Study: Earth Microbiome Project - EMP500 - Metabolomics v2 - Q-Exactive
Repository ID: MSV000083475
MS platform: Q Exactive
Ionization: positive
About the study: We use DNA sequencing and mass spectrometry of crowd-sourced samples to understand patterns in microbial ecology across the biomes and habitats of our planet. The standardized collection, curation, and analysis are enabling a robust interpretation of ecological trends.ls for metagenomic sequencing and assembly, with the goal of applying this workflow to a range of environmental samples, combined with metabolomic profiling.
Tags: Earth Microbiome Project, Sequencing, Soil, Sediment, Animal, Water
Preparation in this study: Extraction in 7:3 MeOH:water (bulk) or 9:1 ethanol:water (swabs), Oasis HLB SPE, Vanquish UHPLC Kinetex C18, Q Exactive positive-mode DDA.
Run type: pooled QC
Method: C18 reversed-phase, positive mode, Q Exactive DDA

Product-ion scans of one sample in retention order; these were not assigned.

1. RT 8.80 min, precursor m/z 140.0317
- WEAK [≤ 10 %]: 55.9737, 98.9840, 114.0890, 117.0742, 136.0488, 137.8229
- MEDIUM [10–40 %]: 116.9718
- STRONG [> 40 %]: 74.0966

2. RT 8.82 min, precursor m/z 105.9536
- WEAK [≤ 10 %]: 53.0756, 66.9289
- MEDIUM [10–40 %]: 65.0264, 66.0342
- STRONG [> 40 %]: 64.9276

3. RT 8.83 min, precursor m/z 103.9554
- WEAK [≤ 10 %]: 60.0812, 103.9555
- MEDIUM [10–40 %]: 58.0655
- STRONG [> 40 %]: 62.9295

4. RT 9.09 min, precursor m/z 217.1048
- WEAK [≤ 10 %]: 62.9367, 66.9234, 73.9212, 160.0802
- MEDIUM [10–40 %]: 90.9765
- STRONG [> 40 %]: 80.9479, 217.1048

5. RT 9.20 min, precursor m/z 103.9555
- WEAK [≤ 10 %]: 58.0655, 60.0813
- STRONG [> 40 %]: 62.9294

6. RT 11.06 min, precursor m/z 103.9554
- WEAK [≤ 10 %]: 56.9172, 67.0286
- STRONG [> 40 %]: 62.9294

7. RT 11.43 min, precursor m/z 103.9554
- WEAK [≤ 10 %]: 60.0812, 93.8931
- STRONG [> 40 %]: 62.9294

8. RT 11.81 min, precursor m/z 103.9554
- WEAK [≤ 10 %]: 58.0656, 103.9555
- MEDIUM [10–40 %]: 60.0812
- STRONG [> 40 %]: 62.9294

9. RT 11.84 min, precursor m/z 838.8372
- WEAK [≤ 10 %]: 115.9545, 148.1827, 188.1681, 444.2950
- MEDIUM [10–40 %]: 362.9259, 430.9142
- STRONG [> 40 %]: 90.9765, 158.9640, 226.9513

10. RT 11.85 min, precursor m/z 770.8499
- WEAK [≤ 10 %]: 106.8565, 164.9409, 173.8602, 194.2469, 430.9159, 475.4148
- MEDIUM [10–40 %]: 362.9269
- STRONG [> 40 %]: 90.9765, 158.9640, 226.9514

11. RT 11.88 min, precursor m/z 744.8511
- WEAK [≤ 10 %]: 92.0719, 94.9891, 96.9731, 209.0069, 226.9499
- MEDIUM [10–40 %]: 336.9254
- STRONG [> 40 %]: 64.9777, 200.9517

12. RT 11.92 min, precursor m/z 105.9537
- WEAK [≤ 10 %]: 58.0483, 60.9869, 65.0264, 66.0340, 100.9992
- MEDIUM [10–40 %]: 78.9972, 99.0031
- STRONG [> 40 %]: 64.9276, 97.0076

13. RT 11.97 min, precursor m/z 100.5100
- WEAK [≤ 10 %]: 55.9348, 56.9428, 57.0704, 58.0656, 58.9331, 58.9609, 59.0608, 60.0448, 74.9356, 77.9412, 84.9459, 88.0042, 92.9463, 98.9612
- MEDIUM [10–40 %]: 57.9353, 58.9431, 72.9374, 75.9455, 89.0020, 90.9477, 93.9559, 98.0072
- STRONG [> 40 %]: 59.9307

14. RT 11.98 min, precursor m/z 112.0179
- WEAK [≤ 10 %]: 59.9306, 71.9405, 72.9373, 79.9965, 88.0042, 97.0095, 107.0124
- MEDIUM [10–40 %]: 98.0072, 106.9629
- STRONG [> 40 %]: 70.9420, 88.9524, 89.0019

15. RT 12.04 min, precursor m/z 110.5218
- WEAK [≤ 10 %]: 72.9373, 90.9476, 96.0092, 97.0094, 108.9582
- MEDIUM [10–40 %]: 77.9988, 88.0041
- STRONG [> 40 %]: 87.0040

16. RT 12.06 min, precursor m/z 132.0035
- WEAK [≤ 10 %]: 60.0812, 73.0287, 80.9929, 100.0136, 100.0242, 103.9557, 104.0086, 108.9138, 115.9640, 116.9716, 117.9594, 126.9243
- MEDIUM [10–40 %]: 62.9294, 89.0020, 90.9032, 97.0094, 98.0072, 99.0032, 108.9582, 121.9660
- STRONG [> 40 %]: 72.9373, 88.0042, 90.9477, 113.9636, 122.0191

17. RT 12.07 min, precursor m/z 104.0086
- WEAK [≤ 10 %]: 58.0655, 60.9581, 60.9869, 81.0144, 99.0032
- MEDIUM [10–40 %]: 62.9294, 78.9972
- STRONG [> 40 %]: 97.0076

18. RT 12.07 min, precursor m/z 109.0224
- WEAK [≤ 10 %]: 55.9348, 68.9354, 68.9430, 70.9421, 72.9373, 74.9976, 77.0012, 85.9455, 88.9523, 90.9476, 95.0115, 96.0092, 103.9560, 106.9628
- MEDIUM [10–40 %]: 77.9989
- STRONG [> 40 %]: 67.9352, 86.0064, 87.0040

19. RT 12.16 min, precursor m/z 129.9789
- WEAK [≤ 10 %]: 60.9582, 70.9421, 71.9295, 72.9374, 78.9971, 80.9315, 84.0804, 86.0064, 89.9398, 90.9477, 106.9632, 107.9504, 110.0197, 111.9682, 118.9671, 119.9681, 120.0237, 124.9734, 125.9608, 129.9789
- MEDIUM [10–40 %]: 77.9989, 88.9526, 96.0093, 97.0076, 113.9636
- STRONG [> 40 %]: 87.0041

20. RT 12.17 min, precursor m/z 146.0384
- WEAK [≤ 10 %]: 61.9144, 74.0035, 78.9971, 86.9560, 86.9637, 99.0029, 102.9894, 104.0097, 104.9074, 105.9538, 108.9574, 116.9517, 118.0654, 118.9672, 125.9442, 142.0255, 142.1185
- MEDIUM [10–40 %]: 62.9295, 64.9276, 97.0073, 121.9662, 122.9695
- STRONG [> 40 %]: 122.0192, 123.0228, 123.9643, 124.0148

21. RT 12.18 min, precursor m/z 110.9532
- WEAK [≤ 10 %]: 51.9405, 55.9349, 60.0449, 67.9352, 68.9429, 69.9431, 72.9373, 73.9378, 77.9988, 78.9990, 88.9523, 90.9477, 99.0135, 100.0109, 106.0149, 106.9628, 108.9582
- MEDIUM [10–40 %]: 69.9338, 70.9420, 96.0093
- STRONG [> 40 %]: 87.0041, 88.0042, 97.0095

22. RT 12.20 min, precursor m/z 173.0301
- WEAK [≤ 10 %]: 80.9927, 86.0152, 89.9401, 90.9032, 97.0075, 127.9472, 131.9296, 131.9745, 148.9772, 149.9847, 173.0297
- MEDIUM [10–40 %]: 99.0032, 132.0035, 149.9402
- STRONG [> 40 %]: 122.0191, 150.0141

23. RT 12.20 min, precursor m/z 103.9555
- WEAK [≤ 10 %]: 58.0655, 60.9869, 99.0033
- MEDIUM [10–40 %]: 62.9294, 78.9972
- STRONG [> 40 %]: 97.0076

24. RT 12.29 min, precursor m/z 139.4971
- WEAK [≤ 10 %]: 54.9473, 55.9349, 70.9420, 73.9380, 80.9452, 88.9524, 91.9467, 98.9554, 98.9613, 108.9585, 111.9683, 114.0887, 114.9656, 116.0017, 125.9610, 126.9671, 129.9786, 130.9663
- MEDIUM [10–40 %]: 56.9427, 56.9652, 57.9352, 74.0966, 90.9477, 116.9664, 131.9742
- STRONG [> 40 %]: 72.9373, 113.9636, 116.9723
